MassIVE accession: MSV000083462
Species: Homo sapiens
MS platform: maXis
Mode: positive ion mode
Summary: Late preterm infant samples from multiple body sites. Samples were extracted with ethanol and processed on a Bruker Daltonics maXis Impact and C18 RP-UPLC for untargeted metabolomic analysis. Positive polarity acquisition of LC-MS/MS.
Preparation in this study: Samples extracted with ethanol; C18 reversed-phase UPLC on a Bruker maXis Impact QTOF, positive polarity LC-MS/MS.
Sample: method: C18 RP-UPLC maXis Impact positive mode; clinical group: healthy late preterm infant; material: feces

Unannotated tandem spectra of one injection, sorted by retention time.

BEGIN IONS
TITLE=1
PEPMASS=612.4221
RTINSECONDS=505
117.0922 1
175.1176 1
175.1353 2
177.0257 1
179.0721 2
180.9912 3
189.1649 1
215.1277 1
233.1751 2
259.0376 1
269.1389 2
283.2699 3
284.2713 1
313.1990 2
315.1001 2
317.1786 3
331.1977 1
337.1115 1
389.1731 2
389.2566 2
447.3015 3
505.3477 1
537.3185 1
561.2448 1
563.3810 2
609.3485 5
609.4122 4
609.8394 1
610.3520 5
610.4268 3
612.4216 100
END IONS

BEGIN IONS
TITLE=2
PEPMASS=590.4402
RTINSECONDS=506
87.0447 11
99.0806 7
115.0745 4
117.0923 6
157.1276 7
337.1083 7
587.4221 100
588.4222 48
END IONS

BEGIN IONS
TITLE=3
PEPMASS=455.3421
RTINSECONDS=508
95.0861 3
121.1007 3
123.1177 2
135.1167 2
137.0965 2
149.0987 2
149.1324 2
173.1331 4
175.1479 2
185.1332 2
189.1677 2
191.1424 2
207.1769 3
223.0588 2
243.2154 2
249.1505 2
407.3278 3
408.3376 2
410.3571 2
435.3300 2
437.3467 10
438.3559 5
452.3315 3
453.3430 7
455.3413 100
END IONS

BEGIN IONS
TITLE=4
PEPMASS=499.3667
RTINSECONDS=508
261.1132 2
496.3594 2
497.3351 2
497.3837 12
499.3672 100
END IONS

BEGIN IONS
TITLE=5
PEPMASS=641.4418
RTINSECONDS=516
115.0746 1
117.0920 4
133.0873 1
157.1046 1
175.1357 1
179.1799 1
186.1238 1
189.1162 1
297.2841 1
305.1610 4
313.2039 1
321.2482 1
325.2033 2
337.1085 3
338.1115 1
365.3457 1
371.2548 1
389.2575 2
448.3154 1
505.3370 1
563.3846 1
621.4319 1
638.4227 2
638.9287 1
639.3564 1
639.4315 3
641.4438 100
END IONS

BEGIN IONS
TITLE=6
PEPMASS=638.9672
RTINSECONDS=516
81.0299 31
117.0929 100
133.0862 44
157.1042 46
157.1267 43
175.1344 56
186.1252 52
187.0901 26
199.1340 39
215.1487 30
233.1792 29
297.2789 34
303.1402 25
305.1556 53
309.2795 32
313.1977 28
325.2061 69
331.2134 62
337.1042 52
366.3414 27
389.2566 94
429.2889 30
447.2959 58
505.3398 53
563.3801 24
635.4364 42
636.4497 26
637.3665 40
637.4178 74
END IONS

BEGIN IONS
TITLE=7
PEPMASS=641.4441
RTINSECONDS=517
81.0335 1
99.0811 1
109.1019 1
115.0765 1
117.0913 3
167.1081 1
175.1359 2
186.1273 1
233.1778 1
303.1439 1
305.1581 3
306.1570 1
311.2968 1
313.2010 1
325.2020 3
331.2151 1
337.1076 2
338.1126 1
365.3448 1
371.2462 1
389.2557 2
390.2549 1
445.2832 1
447.3018 1
505.3416 2
506.3484 1
563.3840 2
564.3916 1
621.4263 2
638.4335 1
639.3930 1
639.4370 2
641.4435 100
END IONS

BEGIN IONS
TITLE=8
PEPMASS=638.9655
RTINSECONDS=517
115.0764 28
117.0920 100
133.0876 20
157.1055 19
175.1343 65
186.1266 54
233.1786 22
297.2827 16
303.1457 21
305.1620 37
313.2039 20
325.2018 34
331.2111 20
337.1022 44
338.1085 15
365.3514 28
371.2443 15
389.2552 42
447.2974 34
505.3432 27
545.3626 16
563.3802 33
621.4315 20
635.4446 19
635.4945 21
636.4825 21
637.3640 23
637.4209 36
637.4655 40
END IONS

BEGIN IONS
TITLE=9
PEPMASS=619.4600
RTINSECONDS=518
289.9480 4
331.9562 9
351.9651 6
353.9603 4
393.9747 17
413.9818 12
415.9784 14
455.9917 17
457.9885 5
476.0002 22
477.9944 38
540.0121 100
541.0132 7
558.0225 34
END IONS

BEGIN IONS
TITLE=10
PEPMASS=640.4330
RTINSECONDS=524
115.0767 5
133.0859 2
157.1246 2
185.1194 2
289.2029 2
305.1598 10
325.2013 9
337.1071 5
637.3857 2
637.4446 4
637.5061 5
638.4094 4
638.4571 2
638.5214 2
640.4348 100
END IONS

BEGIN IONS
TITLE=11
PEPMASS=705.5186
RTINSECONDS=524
140.0729 6
158.0831 7
176.0972 6
337.1068 7
365.1411 100
366.1438 17
524.4327 7
540.4750 5
542.4487 32
543.4510 13
651.3466 6
702.5226 12
702.9506 5
703.4755 15
705.5214 80
END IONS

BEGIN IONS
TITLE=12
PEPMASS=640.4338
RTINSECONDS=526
115.0748 4
117.0892 3
177.1157 3
227.1686 3
305.1565 5
325.2018 9
337.1042 10
365.1399 3
365.3421 5
637.4020 8
637.4589 7
637.4998 6
637.9060 3
638.4333 9
638.9167 4
640.4349 100
END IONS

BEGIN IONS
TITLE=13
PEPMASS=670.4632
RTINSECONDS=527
117.0930 2
157.1074 1
175.1364 2
186.1305 2
233.1802 1
291.2214 1
313.2021 1
325.2060 1
331.2173 1
337.1089 2
365.1353 2
389.2527 2
429.2989 1
447.2946 1
505.3414 2
563.3800 1
667.4501 2
667.5202 6
668.4016 1
668.4357 1
668.5229 2
670.4651 100
END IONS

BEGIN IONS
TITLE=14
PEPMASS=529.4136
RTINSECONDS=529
85.1025 2
133.0810 3
199.1341 2
526.3838 2
527.3938 5
529.4131 100
END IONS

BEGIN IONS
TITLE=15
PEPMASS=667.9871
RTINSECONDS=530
115.0762 24
117.0920 100
157.1063 39
175.1347 66
186.1246 22
215.1663 10
233.1771 33
255.1587 11
278.9912 19
291.2202 13
302.2184 10
313.2014 19
325.2050 13
331.1765 10
331.2131 23
337.1052 10
371.2477 17
389.2549 59
390.2528 10
447.2963 53
448.2987 12
505.3416 47
506.3446 14
561.3608 10
563.3837 25
621.4250 25
622.4296 12
664.4675 34
665.5014 70
END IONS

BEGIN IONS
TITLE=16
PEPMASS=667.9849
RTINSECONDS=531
99.0803 11
108.0861 19
115.0769 25
117.0916 72
157.1066 30
175.1341 46
186.1262 24
233.1758 28
255.1598 21
278.9945 11
313.2005 26
331.2158 25
337.1092 15
365.1419 21
371.2444 17
389.2542 60
390.2609 11
407.2076 20
429.2748 13
447.2984 48
505.3384 34
506.3397 14
563.3829 26
564.3884 12
621.4255 34
664.4709 26
665.4976 100
666.4686 29
667.9759 11
END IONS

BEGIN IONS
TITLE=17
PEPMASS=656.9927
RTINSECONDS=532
99.0802 23
108.0870 14
115.0750 61
117.0919 100
157.1234 35
173.1191 31
175.1357 59
186.1242 18
233.1760 28
255.1585 15
305.1608 74
306.1717 15
313.1990 30
329.1953 14
331.2090 24
337.1086 27
338.1101 17
339.1130 15
371.2472 17
387.2440 13
389.2567 68
423.3686 13
447.2963 43
448.2983 16
503.3301 17
505.3369 59
506.3383 13
545.3666 13
563.3835 72
621.4267 54
622.4316 19
653.4410 37
653.9443 58
654.4556 30
654.9305 17
655.4723 54
END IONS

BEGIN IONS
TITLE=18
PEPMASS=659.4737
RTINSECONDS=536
89.0610 7
97.0671 6
99.0807 6
115.0760 81
116.0795 5
117.0917 9
173.1204 12
175.1343 11
185.1214 9
213.1122 5
305.1591 24
306.1599 5
311.1827 7
329.1977 8
383.2078 8
387.2441 21
389.2534 9
401.2213 5
445.2791 21
446.2878 6
447.2981 11
503.3253 11
505.3459 8
561.3635 8
563.3852 5
619.4070 8
655.9447 6
656.4412 8
656.4789 9
657.3782 5
657.4974 100
END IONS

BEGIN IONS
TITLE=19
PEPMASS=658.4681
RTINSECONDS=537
101.0993 12
115.0763 95
116.0797 11
133.0866 36
173.1185 13
185.1234 12
231.1610 12
305.1617 44
311.1878 14
329.1985 21
365.1378 14
369.2302 12
387.2395 28
445.2749 32
503.3218 17
561.3677 14
655.4405 100
655.9415 70
656.4507 27
END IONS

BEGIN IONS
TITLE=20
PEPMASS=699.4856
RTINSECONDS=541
99.0811 1
115.0772 1
117.0911 3
157.1059 2
157.1266 1
175.1355 2
176.1393 1
186.1249 1
215.1501 1
233.1750 1
291.2173 1
313.2024 1
331.2117 1
337.1067 1
349.1889 1
371.2404 1
389.2552 4
401.2298 1
447.2987 2
448.2979 1
505.3396 3
506.3445 1
563.3876 2
564.3885 1
621.4258 2
679.4695 2
680.4672 1
696.4593 1
696.9608 1
697.4725 2
697.9648 1
699.4844 100
END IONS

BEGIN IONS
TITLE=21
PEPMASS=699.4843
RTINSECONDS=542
99.0809 1
117.0916 3
157.1069 2
175.1335 2
177.1169 1
186.1267 1
197.1562 1
233.1762 1
244.1721 1
255.1605 1
313.2048 1
331.2127 1
337.1033 1
349.1871 1
371.2465 1
389.2495 2
401.2279 1
447.2940 2
505.3425 3
506.3393 1
563.3868 1
564.3857 1
621.4327 1
622.4289 1
679.4614 1
680.4780 1
696.4491 1
696.4880 1
697.4689 1
697.5322 1
699.4847 100
END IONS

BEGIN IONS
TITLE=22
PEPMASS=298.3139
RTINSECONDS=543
298.2580 2
298.3132 100
298.3510 11
END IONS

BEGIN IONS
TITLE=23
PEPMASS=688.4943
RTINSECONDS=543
81.0298 12
87.0456 12
99.0814 23
108.0877 12
115.0760 44
117.0914 98
157.1056 23
157.1214 17
175.1347 92
176.1381 12
186.1260 13
227.1287 11
233.1777 35
291.2203 13
313.1996 32
331.2115 22
371.2448 20
389.2556 100
390.2556 24
429.2882 12
447.2964 81
448.3004 20
487.3286 13
503.3234 16
505.3376 65
506.3378 22
561.3681 16
563.3835 47
564.3860 19
621.4225 43
622.4263 16
679.4678 35
680.4678 21
685.4785 21
686.4453 15
686.9561 15
END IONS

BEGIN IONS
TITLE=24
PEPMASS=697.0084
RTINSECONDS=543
99.0798 14
115.0755 23
117.0915 100
133.0869 14
157.1042 28
157.1227 39
175.1347 74
186.1280 65
215.1496 32
233.1789 43
313.2024 24
331.2118 31
349.1863 16
371.2470 18
387.2363 13
389.2542 75
429.2919 16
445.2833 17
447.2984 69
448.3026 26
505.3406 69
506.3440 27
563.3785 53
564.3854 19
621.4216 58
679.4675 41
680.4722 15
693.4679 43
694.4630 36
695.4886 21
END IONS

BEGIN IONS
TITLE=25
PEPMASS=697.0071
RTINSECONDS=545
115.0762 40
117.0918 95
133.0864 22
157.1050 84
157.1244 42
175.1344 58
176.1374 26
186.1232 55
197.1509 22
215.1472 36
233.1724 46
313.2016 54
331.2159 43
337.1042 34
371.2396 29
379.3594 25
389.2562 71
390.2623 45
445.2735 22
447.2976 100
448.2968 35
503.3262 21
505.3447 91
506.3533 29
563.3787 84
564.3781 22
621.4211 75
622.4236 20
679.4659 57
693.4643 48
694.4672 35
695.4798 34
END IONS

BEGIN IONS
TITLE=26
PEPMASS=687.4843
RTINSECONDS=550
115.0757 8
619.4224 4
661.9702 5
684.4611 100
684.9619 75
685.4042 4
685.4675 32
685.9644 9
687.4803 6
END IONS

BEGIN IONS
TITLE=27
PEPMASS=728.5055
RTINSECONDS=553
99.0819 1
115.0759 1
117.0912 3
157.1038 1
157.1244 1
175.1345 2
186.1251 2
233.1770 2
244.1685 1
255.1571 1
313.2020 1
331.2151 1
371.2417 1
389.2563 3
390.2548 1
429.2904 1
445.2773 1
447.2976 3
448.2984 1
505.3396 2
506.3477 1
561.3668 1
563.3836 3
564.3870 1
621.4220 2
622.4305 1
679.4601 2
680.4662 1
724.9756 3
725.5032 8
725.8416 6
725.9796 1
726.1744 5
726.5095 2
726.8536 1
728.5052 100
END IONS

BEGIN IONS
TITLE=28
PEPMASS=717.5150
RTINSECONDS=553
99.0798 18
101.0977 10
108.0880 10
115.0760 18
117.0922 100
157.1044 25
157.1246 27
175.1357 77
186.1251 35
233.1758 44
234.1785 10
255.1620 10
291.2164 10
313.2005 22
331.2091 18
337.1087 16
371.2472 20
389.2545 76
390.2566 14
429.2881 16
438.2938 9
445.2855 12
447.2989 73
448.3017 17
503.3292 10
505.3352 45
506.3396 21
561.3621 11
563.3838 34
564.3859 15
621.4273 47
622.4327 10
679.4683 35
680.4812 15
715.5358 25
717.5112 14
END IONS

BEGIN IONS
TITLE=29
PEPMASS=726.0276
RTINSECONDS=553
99.0809 17
115.0763 16
117.0913 69
157.1044 47
175.1353 83
186.1264 41
215.1451 21
233.1744 43
255.1588 14
313.2002 26
331.2122 33
371.2393 25
389.2540 73
447.2504 15
447.2951 100
448.3014 21
505.3388 73
525.3547 19
563.3825 37
564.3870 15
621.4214 81
622.4315 25
679.4681 41
723.3943 30
724.4053 32
724.4760 85
END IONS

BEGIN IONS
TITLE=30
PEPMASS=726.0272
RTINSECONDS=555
81.0318 15
99.0812 19
115.0749 32
117.0915 94
118.0948 16
157.1054 35
157.1236 22
175.1346 83
186.1260 75
215.1469 31
233.1763 74
291.2176 14
313.2031 36
331.2122 43
337.1091 20
371.2428 15
389.2543 82
390.2616 16
429.2844 16
447.2970 100
448.3020 18
487.3282 16
505.3387 79
506.3402 24
563.3856 69
564.3799 26
621.4219 70
622.4243 31
679.4688 53
680.4685 23
723.3994 47
724.4099 16
724.4755 66
END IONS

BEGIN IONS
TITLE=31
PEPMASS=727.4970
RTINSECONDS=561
99.0794 3
115.0764 6
117.0907 5
175.1345 5
337.1061 3
380.7582 3
387.2376 3
389.2515 3
438.2972 3
438.7893 3
447.2952 4
467.3170 4
563.3807 5
564.3848 4
621.4258 5
679.4625 3
724.4025 6
725.5049 63
725.8391 68
727.4958 100
END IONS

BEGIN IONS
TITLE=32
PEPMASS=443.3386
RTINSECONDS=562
179.0716 4
259.0379 3
315.1024 4
333.1040 3
389.1756 7
441.3201 4
441.3880 5
443.3387 100
END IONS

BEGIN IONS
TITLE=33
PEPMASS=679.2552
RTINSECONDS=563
337.1074 49
338.1096 8
365.1397 100
366.1427 26
677.4779 6
END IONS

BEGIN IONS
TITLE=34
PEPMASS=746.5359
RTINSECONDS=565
81.0321 10
87.0447 15
99.0805 31
101.0961 8
108.0869 13
115.0756 23
117.0913 100
157.1049 22
157.1232 28
159.1390 8
175.1338 61
186.1262 26
204.1572 7
215.1492 9
233.1766 24
291.2178 7
313.2004 22
331.2116 22
371.2408 12
389.2527 53
390.2621 13
445.2841 8
447.2962 63
448.3009 25
503.3245 8
505.3405 57
506.3414 13
563.3802 42
564.3796 16
619.4041 10
621.4233 38
622.4232 10
679.4655 40
680.4719 13
737.5076 28
738.5098 8
END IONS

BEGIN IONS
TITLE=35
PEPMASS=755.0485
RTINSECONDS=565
99.0811 24
115.0741 27
117.0921 100
157.1050 35
157.1222 23
175.1344 74
186.1262 63
215.1506 33
233.1775 36
244.1655 15
273.1904 12
291.2220 21
313.1985 32
331.2115 39
371.2431 22
387.2376 15
389.2544 84
390.2574 23
445.2809 16
447.2953 95
448.3019 26
503.3261 26
505.3404 97
506.3468 22
561.3640 15
563.3799 70
564.3809 25
621.4218 71
622.4291 39
679.4692 52
680.4700 25
737.5067 34
738.5114 21
751.5256 47
752.5301 30
753.5179 16
END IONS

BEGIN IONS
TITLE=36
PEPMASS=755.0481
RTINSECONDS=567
81.0319 12
99.0798 23
115.0763 32
117.0913 100
157.1054 42
175.1342 81
186.1248 34
215.1485 27
233.1755 54
244.1695 12
273.1877 15
291.2191 16
313.2040 22
331.2115 33
371.2411 18
389.2553 67
390.2552 18
445.2838 16
447.2968 78
448.2983 15
503.3205 14
505.3380 80
506.3458 28
563.3813 79
564.3817 25
621.4255 69
622.4260 18
679.4677 55
680.4705 17
737.5109 40
738.5134 16
751.5211 21
752.5259 14
753.5442 15
END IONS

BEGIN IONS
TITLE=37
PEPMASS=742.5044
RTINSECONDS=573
87.0447 6
99.0804 3
115.0757 5
117.0920 2
157.1250 2
175.1339 3
185.1175 2
200.1246 3
233.1766 2
329.1951 2
337.1065 5
341.1914 1
387.2357 3
389.2663 2
417.2505 2
447.3023 3
448.2913 2
503.3298 2
505.3414 3
506.3445 2
563.3783 2
619.3975 2
621.4236 1
649.4197 2
679.4717 2
719.5089 3
720.0032 2
737.5097 2
738.5163 2
739.5080 3
739.5407 3
739.5790 3
740.5792 2
742.5018 100
END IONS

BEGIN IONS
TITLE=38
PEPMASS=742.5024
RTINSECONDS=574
81.0327 1
87.0441 7
99.0799 3
115.0753 4
117.0912 3
157.1252 2
175.1339 2
200.1231 2
203.1293 1
337.1056 4
338.1115 1
387.2410 1
389.2549 2
390.2599 1
399.2169 2
445.2774 1
447.2997 1
505.3316 1
533.3289 1
563.3817 3
621.4227 2
622.4148 1
677.4333 1
679.4682 3
707.4814 1
719.5062 2
720.0059 3
720.5020 1
737.5057 1
739.5074 1
739.5845 3
742.5037 100
END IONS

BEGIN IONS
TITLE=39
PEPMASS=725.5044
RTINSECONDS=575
99.0816 3
115.0740 3
117.0915 6
157.1050 2
175.1329 5
186.1254 4
215.1406 2
331.2126 3
337.1085 5
342.2258 3
351.2327 2
380.2487 4
389.2487 5
409.2746 5
409.7690 3
438.2914 10
447.2953 9
467.3160 6
467.8029 4
468.3143 2
496.3287 5
496.8327 2
505.3423 4
506.3405 3
545.3762 3
554.3688 3
563.3802 4
583.3877 3
621.4240 7
622.4139 2
679.4611 5
722.4938 3
725.5022 100
END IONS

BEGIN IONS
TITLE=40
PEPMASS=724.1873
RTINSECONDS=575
87.0447 24
99.0853 24
115.0761 29
117.0921 44
157.1234 37
175.1375 33
186.1257 30
233.1756 27
331.2075 23
337.1075 23
351.2266 31
380.2476 41
389.2510 30
409.2735 41
409.7769 26
438.2935 60
447.2916 29
448.3001 19
467.3140 100
496.3342 49
503.3259 22
505.3383 57
525.3540 31
525.8622 20
563.3795 43
621.4296 29
679.4636 42
680.4764 28
720.4673 38
720.9924 27
721.4140 22
721.5214 81
722.5118 34
END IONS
